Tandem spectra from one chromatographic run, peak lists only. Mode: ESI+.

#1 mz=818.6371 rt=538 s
86.0971	185
125.0001	79
146.9819	53
184.0734	999
760.5856	142
761.5862	51

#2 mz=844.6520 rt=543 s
86.0970	157
125.0001	84
184.0734	999
786.6006	214
787.6045	64

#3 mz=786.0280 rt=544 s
86.0971	147
125.0001	92
184.0735	999

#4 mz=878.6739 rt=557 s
86.0971	151
125.0001	91
184.0735	999
820.6215	181
821.6227	66

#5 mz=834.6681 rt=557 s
86.0971	187
125.0003	70
146.9819	97
184.0735	999
522.3567	160

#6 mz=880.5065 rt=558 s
86.0971	180
125.0001	76
184.0735	999
185.0768	85
812.5162	116
813.5174	43
821.6255	90
822.6310	47

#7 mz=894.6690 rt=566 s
86.0971	157
125.0001	87
184.0734	999
836.6162	197
837.6199	88

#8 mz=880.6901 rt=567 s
86.0972	152
125.0001	95
184.0736	999
822.6367	191
823.6406	60

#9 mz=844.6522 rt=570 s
86.0971	217
125.0003	95
146.9821	64
184.0736	999
786.6025	193
787.6055	56

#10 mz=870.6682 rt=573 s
86.0971	128
125.0001	61
184.0735	999
812.6161	234
813.6192	84

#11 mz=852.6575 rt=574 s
86.0971	216
124.9999	100
184.0736	999
794.6068	176
795.6079	56

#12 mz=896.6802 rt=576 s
86.0971	180
125.0000	91
184.0733	999
185.0782	45
837.6125	41
838.6321	205
839.6270	64

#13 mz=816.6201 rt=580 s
86.0971	264
125.0002	121
184.0735	999
185.0769	253
186.0782	241

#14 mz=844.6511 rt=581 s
86.0970	184
125.0002	90
184.0735	999
786.5999	192

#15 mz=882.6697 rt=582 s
86.0971	155
125.0000	69
184.0735	999
824.6141	238

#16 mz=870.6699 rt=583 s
86.0971	150
125.0000	81
184.0735	999
812.6166	213
813.6187	71

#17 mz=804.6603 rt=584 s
86.0971	148
125.0001	65
184.0735	999
746.6060	192
747.6099	62

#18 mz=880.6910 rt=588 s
86.0971	158
125.0000	80
184.0736	999
822.6379	217
823.6431	69

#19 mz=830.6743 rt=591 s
86.0971	168
125.0000	77
184.0735	999
185.0771	45
772.6213	163
773.6257	45

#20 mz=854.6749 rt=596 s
86.0971	148
125.0001	96
184.0735	999
796.6231	214
797.6202	62

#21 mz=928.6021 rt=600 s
86.0970	393
95.0861	42
146.9819	667
184.0740	112
655.5636	93
677.5466	342
678.5502	90
801.5355	108
860.6144	999
861.6182	403

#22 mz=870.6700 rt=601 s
67.0550	42
81.0706	41
86.0971	199
125.0001	89
146.9822	84
184.0736	999
812.6182	191
813.6214	51

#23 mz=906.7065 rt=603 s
86.0971	175
125.0002	84
184.0735	999
848.6514	241
849.6562	82

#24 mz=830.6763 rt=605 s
86.0971	143
125.0001	92
184.0735	999
185.0772	41
772.6228	185
773.6241	43

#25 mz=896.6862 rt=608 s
86.0971	197
125.0003	105
184.0736	999
838.6313	199
839.6282	58

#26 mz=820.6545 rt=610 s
86.0971	158
125.0000	82
184.0734	999
762.6000	155
763.6055	51

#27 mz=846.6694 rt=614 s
86.0971	161
125.0001	79
184.0735	999
788.6168	163
789.6213	47

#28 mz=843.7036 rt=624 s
86.0970	145
125.0001	83
184.0734	999
785.6533	100

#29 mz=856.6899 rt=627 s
86.0971	148
125.0001	77
184.0735	999
798.6378	186
799.6411	54

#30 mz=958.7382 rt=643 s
86.0971	227
125.0001	105
146.9821	53
184.0736	999
262.2531	52
638.5815	50
639.5844	44
821.6511	72
822.6521	81
900.6845	267
901.6904	112

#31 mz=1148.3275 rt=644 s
91.0580	884
167.0556	424
225.0430	505
285.0098	975
286.0103	324
299.0619	832
300.0631	340
355.0703	999
356.0712	413
357.0685	327
359.0285	639
360.0285	328
371.1010	607
372.1026	285
429.0893	385
430.0900	243
431.0861	218
445.1198	305

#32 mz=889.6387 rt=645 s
86.0971	386
146.9820	296
184.0737	158
638.5847	675
639.5893	204
762.5760	182
763.5782	61
821.6510	999
822.6531	371
889.6303	64

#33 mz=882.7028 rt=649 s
86.0971	151
125.0001	87
184.0735	999
824.6524	204
825.6560	70

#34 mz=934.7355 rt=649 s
86.0971	160
125.0000	96
184.0734	999
876.6840	266
877.6873	96

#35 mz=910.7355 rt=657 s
86.0971	135
125.0002	82
184.0736	999
852.6838	239
853.6898	77

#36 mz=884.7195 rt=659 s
86.0971	153
125.0000	91
184.0736	999
826.6696	219
827.6710	83

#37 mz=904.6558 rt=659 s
71.0738	56
86.0971	416
87.1006	44
125.0001	126
146.9819	219
184.0736	999
185.0771	160
652.6010	348
653.6046	302
654.6069	49
776.5903	98
777.5991	65
835.6664	471
836.6696	507
837.6732	121

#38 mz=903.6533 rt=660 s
71.0739	47
86.0971	386
125.0002	121
146.9820	175
184.0735	999
185.0774	64
652.6006	355
653.6025	116
776.5919	116
835.6669	618
836.6689	190

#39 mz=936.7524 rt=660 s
86.0971	157
125.0002	90
184.0736	999
878.7003	266
879.7019	95

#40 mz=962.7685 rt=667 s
86.0971	191
125.0001	109
184.0735	999
904.7151	275
905.7188	91

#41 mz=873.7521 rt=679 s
86.0971	138
125.0001	78
184.0735	999
815.7000	113
816.7040	44

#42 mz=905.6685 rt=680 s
86.0971	421
125.0002	100
146.9820	197
184.0735	999
185.0768	52
654.6162	476
655.6198	141
778.6080	176
779.6133	60
837.6819	800
838.6855	333

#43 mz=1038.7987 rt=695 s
81.0706	98
95.0861	42
109.0654	148
165.1273	317
191.1430	102
235.1691	112
289.2161	543
291.2320	719
345.2425	71
347.2594	77
961.7123	999
962.7142	450

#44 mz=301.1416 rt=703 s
75.0839	5
80.9481	5
89.9647	5
90.9768	7
102.0920	11
106.0655	36
134.0600	6
164.9212	12
301.1415	999

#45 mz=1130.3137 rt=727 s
91.0580	992
149.0451	420
167.0556	730
221.0847	325
225.0430	783
239.0949	799
240.0952	245
285.0089	410
299.0623	999
300.0632	380
344.9753	228
355.0699	882
356.0710	447
357.0695	227
359.0287	508
429.0894	687
430.0897	421
431.0880	310

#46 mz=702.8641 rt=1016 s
90.9773	717
125.0285	51
158.9639	685
175.9260	42
211.0896	40
226.9517	999
328.9724	56
362.9268	205
408.3996	46
430.9140	332

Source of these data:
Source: Homo sapiens
Extract: chloroform/methanol (2:1)
Material: plasma
Study: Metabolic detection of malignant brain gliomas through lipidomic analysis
